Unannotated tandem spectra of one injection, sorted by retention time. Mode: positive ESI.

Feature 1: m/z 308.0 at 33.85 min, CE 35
m/z 290.7: 999; 288.3: 112; 261.3: 49

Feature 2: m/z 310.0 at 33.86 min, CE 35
m/z 292.8: 999; 288.9: 287; 293.8: 93

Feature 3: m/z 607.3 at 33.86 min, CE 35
m/z 606.9: 999

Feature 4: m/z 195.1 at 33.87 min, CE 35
m/z 193.0: 999

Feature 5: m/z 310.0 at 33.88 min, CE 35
m/z 292.7: 999; 267.7: 395; 182.8: 217; 264.0: 186; 281.7: 109; 135.1: 69

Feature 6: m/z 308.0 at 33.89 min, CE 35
m/z 289.7: 999; 244.8: 152; 281.0: 127; 137.8: 112; 270.0: 66

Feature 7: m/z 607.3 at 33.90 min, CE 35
m/z 606.9: 999

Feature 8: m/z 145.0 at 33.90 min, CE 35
m/z 135.1: 999

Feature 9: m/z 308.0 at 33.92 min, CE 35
m/z 279.7: 999; 247.8: 222; 248.8: 81

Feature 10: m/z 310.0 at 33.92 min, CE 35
m/z 291.8: 999; 292.7: 378; 307.7: 233; 282.3: 132; 274.3: 117; 264.7: 68

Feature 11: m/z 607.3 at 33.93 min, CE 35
m/z 606.9: 999

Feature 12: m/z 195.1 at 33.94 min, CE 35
m/z 194.6: 999

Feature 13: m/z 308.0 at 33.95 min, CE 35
m/z 280.9: 999; 273.1: 947; 280.1: 823; 254.8: 805; 169.9: 329; 234.9: 301

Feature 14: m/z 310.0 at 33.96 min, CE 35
m/z 292.8: 999; 301.9: 832; 263.8: 496; 227.2: 183; 142.0: 153; 301.3: 118; 183.8: 103

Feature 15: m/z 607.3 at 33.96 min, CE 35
m/z 606.9: 999

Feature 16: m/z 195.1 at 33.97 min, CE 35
m/z 194.6: 999; 195.6: 97

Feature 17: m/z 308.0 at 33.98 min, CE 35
m/z 290.7: 999; 289.8: 946; 265.8: 320; 181.8: 317; 272.7: 317; 269.9: 258; 234.8: 251; 299.8: 237; 266.8: 167

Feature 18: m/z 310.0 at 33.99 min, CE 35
m/z 291.7: 999; 267.8: 231; 274.0: 184; 248.8: 101; 254.1: 72

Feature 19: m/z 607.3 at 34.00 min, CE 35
m/z 606.8: 999

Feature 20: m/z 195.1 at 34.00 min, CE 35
m/z 194.6: 999

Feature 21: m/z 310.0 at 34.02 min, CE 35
m/z 291.7: 999; 292.9: 373; 268.7: 233; 289.1: 133; 281.7: 130; 307.9: 85; 266.8: 65

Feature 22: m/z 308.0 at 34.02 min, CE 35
m/z 289.7: 999; 290.8: 895; 281.8: 495; 248.8: 434; 234.8: 130

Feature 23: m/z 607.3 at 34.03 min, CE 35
m/z 606.9: 999

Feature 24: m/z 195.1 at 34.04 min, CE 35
m/z 194.6: 999

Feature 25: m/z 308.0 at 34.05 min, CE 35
m/z 290.7: 999; 271.2: 381; 272.1: 249; 262.8: 211; 280.7: 146; 221.8: 111; 272.9: 60

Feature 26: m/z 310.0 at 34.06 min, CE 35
m/z 292.8: 999; 249.1: 470; 282.8: 437; 209.8: 188; 249.7: 133; 268.8: 132; 265.8: 97

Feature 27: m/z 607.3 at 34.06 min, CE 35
m/z 606.9: 999

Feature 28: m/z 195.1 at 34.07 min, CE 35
m/z 194.6: 999

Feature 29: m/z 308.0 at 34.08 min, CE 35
m/z 289.7: 999; 272.3: 551; 287.7: 366; 272.9: 184; 265.8: 123; 249.8: 54

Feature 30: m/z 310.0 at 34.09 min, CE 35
m/z 291.7: 999; 292.8: 539; 273.9: 92; 264.9: 48

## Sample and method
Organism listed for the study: Solanum lycopersicum
MS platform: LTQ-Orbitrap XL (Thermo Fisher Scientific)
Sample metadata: dev stage: stage 4 fruit; organism: Solanum lycopersicum; tissue: fruit
Data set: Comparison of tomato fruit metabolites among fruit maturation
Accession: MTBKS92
